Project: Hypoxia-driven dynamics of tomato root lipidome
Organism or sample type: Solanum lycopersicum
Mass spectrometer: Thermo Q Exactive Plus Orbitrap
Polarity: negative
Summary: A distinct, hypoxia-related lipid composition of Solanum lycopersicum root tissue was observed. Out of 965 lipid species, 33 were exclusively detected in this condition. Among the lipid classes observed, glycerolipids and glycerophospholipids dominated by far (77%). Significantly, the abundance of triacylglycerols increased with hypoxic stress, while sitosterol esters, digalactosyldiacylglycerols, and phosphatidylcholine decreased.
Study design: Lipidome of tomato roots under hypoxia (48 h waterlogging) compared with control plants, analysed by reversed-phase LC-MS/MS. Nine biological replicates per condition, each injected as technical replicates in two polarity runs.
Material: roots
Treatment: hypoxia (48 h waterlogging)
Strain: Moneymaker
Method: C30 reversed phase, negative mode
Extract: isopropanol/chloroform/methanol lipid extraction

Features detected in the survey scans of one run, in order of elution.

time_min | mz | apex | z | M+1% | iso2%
29.88 | 138.0184 | 4.1e5 | - | - | -
29.91 | 208.8482 | 3.2e5 | - | - | -
29.94 | 214.8510 | 2.7e5 | - | - | -
29.94 | 439.4157 | 8.5e4 | - | - | -
29.94 | 425.4001 | 7.6e4 | - | - | -
29.96 | 176.8582 | 9.6e4 | - | - | -
29.99 | 214.8459 | 2.3e5 | - | - | -
29.99 | 179.8594 | 9.1e4 | - | - | -
30.07 | 417.2298 | 6.1e4 | - | - | -
30.10 | 112.9449 | 1.9e5 | - | - | -
30.10 | 213.8466 | 1.1e5 | - | - | -
30.10 | 481.4626 | 1.0e5 | 1 | 34 | -
30.10 | 112.9976 | 8.5e4 | - | - | -
30.13 | 212.8452 | 9.2e4 | - | - | -
30.13 | 119.9457 | 7.4e4 | - | - | -
30.15 | 103.0386 | 2.4e5 | - | - | -
30.15 | 112.9807 | 2.3e5 | - | - | -
30.15 | 397.1631 | 5.9e4 | - | - | -
30.18 | 113.0240 | 1.5e5 | - | - | -
30.18 | 453.4314 | 8.4e4 | - | - | -
30.18 | 369.1940 | 7.4e4 | - | - | -
30.21 | 210.8484 | 4.3e5 | - | - | -
30.21 | 158.0812 | 6.9e4 | - | - | -
30.21 | 523.5095 | 5.4e4 | - | - | -
30.23 | 397.3688 | 5.6e4 | - | - | -
30.23 | 351.1966 | 5.3e4 | - | - | -
30.29 | 112.9802 | 2.0e5 | - | - | -
30.32 | 138.0184 | 4.4e5 | - | - | -
30.32 | 467.4470 | 9.0e4 | - | - | -
30.34 | 395.1661 | 9.8e4 | - | - | -
30.40 | 259.8537 | 4.9e4 | - | - | -
30.42 | 112.9907 | 5.1e4 | - | - | -
30.45 | 361.1869 | 1.1e5 | - | - | -
30.45 | 325.1844 | 6.3e4 | - | - | -
30.48 | 193.8149 | 2.9e5 | - | - | -
30.48 | 112.9975 | 8.2e4 | - | - | -
30.53 | 162.8381 | 2.0e5 | - | - | -
30.53 | 369.2428 | 6.8e4 | - | - | -
30.56 | 359.1898 | 2.8e5 | 1 | 26 | -
30.56 | 160.8409 | 2.2e5 | - | - | -
30.56 | 112.9881 | 2.0e5 | - | - | -
30.56 | 233.1655 | 6.9e4 | - | - | -
30.56 | 395.9978 | 4.9e4 | - | - | -
30.58 | 218.8168 | 3.0e5 | - | - | -
30.58 | 155.0703 | 6.6e4 | - | - | -
30.64 | 257.8567 | 8.3e4 | - | - | -
30.67 | 183.8337 | 1.9e5 | - | - | -
30.67 | 158.8920 | 6.2e4 | - | - | -
30.69 | 295.1817 | 8.7e4 | - | - | -
30.69 | 200.8048 | 7.2e4 | - | - | -
30.72 | 203.7985 | 6.1e4 | - | - | -
30.75 | 113.0230 | 2.9e5 | - | - | -
30.75 | 112.9977 | 6.3e4 | - | - | -
30.77 | 222.0438 | 5.3e4 | - | - | -
30.83 | 220.8138 | 2.9e5 | - | - | -
30.83 | 277.8213 | 1.9e5 | - | - | -
30.83 | 339.1999 | 5.7e4 | - | - | -
30.85 | 196.8107 | 1.1e5 | - | - | -
30.85 | 112.9976 | 7.4e4 | - | - | -
30.88 | 112.9803 | 2.1e5 | - | - | -
30.88 | 241.7577 | 6.2e4 | - | - | -
30.91 | 112.9716 | 5.0e4 | - | - | -
30.93 | 481.8839 | 6.2e4 | - | - | -
30.96 | 103.0386 | 2.5e5 | - | - | -
30.96 | 112.9447 | 2.2e5 | - | - | -
30.99 | 311.1688 | 7.3e4 | - | - | -
30.99 | 158.8918 | 6.4e4 | - | - | -
31.02 | 300.9194 | 8.5e4 | - | - | -
31.04 | 222.8108 | 1.1e5 | - | - | -
31.04 | 165.0184 | 1.1e5 | - | - | -
31.04 | 164.8351 | 7.1e4 | - | - | -
31.10 | 113.0238 | 1.9e5 | - | - | -
31.10 | 261.1344 | 6.2e4 | - | - | -
31.10 | 177.8442 | 5.1e4 | - | - | -
31.12 | 112.9804 | 2.1e5 | - | - | -
31.12 | 239.0671 | 1.1e5 | - | - | -
31.15 | 158.8919 | 6.9e4 | - | - | -
31.18 | 265.1480 | 5.0e4 | - | - | -
31.20 | 152.9947 | 7.4e4 | - | - | -
31.23 | 197.0813 | 5.6e4 | - | - | -
31.29 | 208.0610 | 5.2e4 | - | - | -
31.34 | 313.9714 | 6.1e4 | - | - | -
31.34 | 319.8172 | 5.9e4 | - | - | -
31.42 | 297.8692 | 6.6e4 | - | - | -
31.45 | 227.9815 | 1.8e5 | - | - | -
31.47 | 367.9066 | 2.3e5 | - | - | -
31.47 | 112.9456 | 2.2e5 | - | - | -
31.50 | 149.0233 | 7.7e4 | - | - | -
31.50 | 323.0473 | 5.8e4 | - | - | -
31.53 | 151.0390 | 6.7e4 | - | - | -
31.55 | 113.0229 | 3.0e5 | - | - | -
31.55 | 408.1724 | 6.9e4 | - | - | -
31.55 | 146.0528 | 5.0e4 | - | - | -
31.61 | 386.2086 | 6.9e4 | - | - | -
31.61 | 321.8143 | 5.6e4 | - | - | -
31.64 | 113.0238 | 1.9e5 | - | - | -
31.64 | 158.8920 | 7.6e4 | - | - | -
31.64 | 166.0500 | 6.5e4 | - | - | -
31.64 | 271.8319 | 4.9e4 | - | - | -
31.72 | 145.0495 | 4.3e5 | - | - | -
31.80 | 153.0183 | 5.3e4 | - | - | -
31.82 | 137.0232 | 2.2e5 | - | - | -
31.82 | 177.0396 | 6.1e4 | - | - | -
31.85 | 138.0185 | 4.3e5 | - | - | -
31.85 | 232.9864 | 2.4e5 | - | - | -
31.85 | 112.9461 | 1.8e5 | - | - | -
31.85 | 158.8921 | 8.3e4 | - | - | -
31.85 | 128.0341 | 7.9e4 | - | - | -
31.88 | 112.9803 | 2.5e5 | - | - | -
31.88 | 212.8452 | 7.1e4 | - | - | -
31.91 | 299.8662 | 5.9e4 | - | - | -
31.93 | 223.0456 | 9.8e4 | - | - | -
31.99 | 112.9976 | 7.0e4 | - | - | -
31.99 | 165.9781 | 6.3e4 | - | - | -
32.01 | 121.0282 | 3.8e5 | 1 | 9 | -
32.01 | 158.8921 | 9.8e4 | - | - | -
32.09 | 112.9459 | 2.1e5 | - | - | -
32.09 | 113.0241 | 1.3e5 | - | - | -
32.15 | 176.9124 | 8.1e4 | - | - | -
32.31 | 158.8921 | 1.0e5 | - | - | -
32.31 | 112.9977 | 7.4e4 | - | - | -
32.31 | 101.9227 | 5.2e4 | - | - | -
32.31 | 385.2659 | 5.1e4 | - | - | -
32.36 | 112.9806 | 2.4e5 | - | - | -
32.39 | 195.0850 | 5.5e4 | - | - | -
32.42 | 112.9803 | 2.4e5 | - | - | -
32.45 | 158.8921 | 8.9e4 | - | - | -
32.50 | 384.2628 | 2.7e5 | - | - | -
32.58 | 113.0228 | 3.0e5 | - | - | -
32.61 | 205.8391 | 2.2e5 | - | - | -
32.69 | 138.0185 | 4.5e5 | - | - | -
32.69 | 407.1688 | 2.7e5 | - | - | -
32.74 | 113.0240 | 1.5e5 | - | - | -
32.74 | 372.2269 | 7.3e4 | - | - | -
32.77 | 158.8921 | 7.6e4 | - | - | -
32.77 | 211.8458 | 5.0e4 | - | - | -
32.80 | 239.1286 | 9.0e4 | - | - | -
32.80 | 163.1116 | 7.3e4 | - | - | -
32.80 | 119.0337 | 5.5e4 | - | - | -
32.85 | 215.0094 | 7.3e4 | - | - | -
32.91 | 459.8864 | 8.6e4 | - | - | -
32.91 | 158.8920 | 7.6e4 | - | - | -
32.99 | 285.0318 | 6.6e4 | - | - | -
33.04 | 242.0822 | 9.3e4 | - | - | -
33.04 | 427.2854 | 6.6e4 | - | - | -
33.07 | 112.9805 | 2.7e5 | - | - | -
33.15 | 555.4980 | 7.6e4 | - | - | -
33.18 | 158.8922 | 9.3e4 | - | - | -
33.18 | 111.0074 | 7.4e4 | - | - | -
33.20 | 112.9803 | 2.9e5 | - | - | -
33.20 | 368.9617 | 9.8e4 | - | - | -
33.23 | 121.0282 | 3.5e5 | - | - | -
33.23 | 483.1956 | 9.2e4 | 1 | 51 | -
33.23 | 112.9977 | 7.2e4 | - | - | -
33.26 | 113.0229 | 3.2e5 | - | - | -
33.26 | 127.0388 | 1.2e5 | - | - | -
33.26 | 159.0289 | 5.2e4 | - | - | -
33.28 | 583.5296 | 5.8e4 | - | - | -
33.39 | 194.0816 | 3.6e5 | - | - | -
33.42 | 158.8922 | 1.0e5 | - | - | -
33.45 | 103.0386 | 2.7e5 | - | - | -
33.45 | 527.8736 | 1.4e5 | - | - | -
33.45 | 112.9728 | 5.5e4 | - | - | -
33.55 | 209.8333 | 7.8e4 | - | - | -
33.55 | 180.0658 | 6.1e4 | - | - | -
33.58 | 137.0232 | 2.1e5 | - | - | -
33.58 | 207.8362 | 2.1e5 | - | - | -
33.58 | 124.9901 | 1.3e5 | - | - | -
33.63 | 128.9583 | 2.0e5 | - | - | -
33.72 | 413.8965 | 1.9e5 | - | - | -
33.72 | 181.0862 | 7.7e4 | - | - | -
33.74 | 112.9976 | 8.2e4 | - | - | -
33.77 | 112.9719 | 5.9e4 | - | - | -
33.82 | 113.0232 | 3.5e5 | - | - | -
33.85 | 116.9195 | 3.2e5 | - | - | -
33.85 | 201.0762 | 8.2e4 | - | - | -
33.93 | 112.9449 | 2.6e5 | - | - | -
33.93 | 146.9207 | 6.2e4 | - | - | -
33.99 | 170.0895 | 5.7e4 | - | - | -
34.01 | 113.0235 | 3.0e5 | - | - | -
34.07 | 112.9457 | 2.6e5 | - | - | -
34.12 | 499.4354 | 6.8e4 | - | - | -
34.12 | 208.1419 | 5.8e4 | - | - | -
34.18 | 112.9802 | 2.8e5 | - | - | -
34.20 | 112.9976 | 8.1e4 | - | - | -
34.23 | 113.0228 | 3.5e5 | - | - | -
34.23 | 327.2543 | 5.6e4 | - | - | -
34.26 | 114.9885 | 2.1e5 | - | - | -
34.26 | 528.8745 | 6.7e4 | - | - | -
34.26 | 414.8972 | 5.8e4 | - | - | -
34.31 | 113.0236 | 3.4e5 | - | - | -
34.31 | 353.2123 | 2.6e5 | - | - | -
34.36 | 116.9195 | 3.4e5 | - | - | -
34.39 | 354.2158 | 7.7e4 | - | - | -
34.42 | 159.1016 | 6.7e4 | - | - | -
34.45 | 527.4667 | 9.8e4 | - | - | -
34.45 | 169.0497 | 7.0e4 | - | - | -
34.45 | 167.0704 | 5.5e4 | - | - | -
34.53 | 112.9805 | 2.8e5 | - | - | -
34.53 | 112.9976 | 8.6e4 | - | - | -
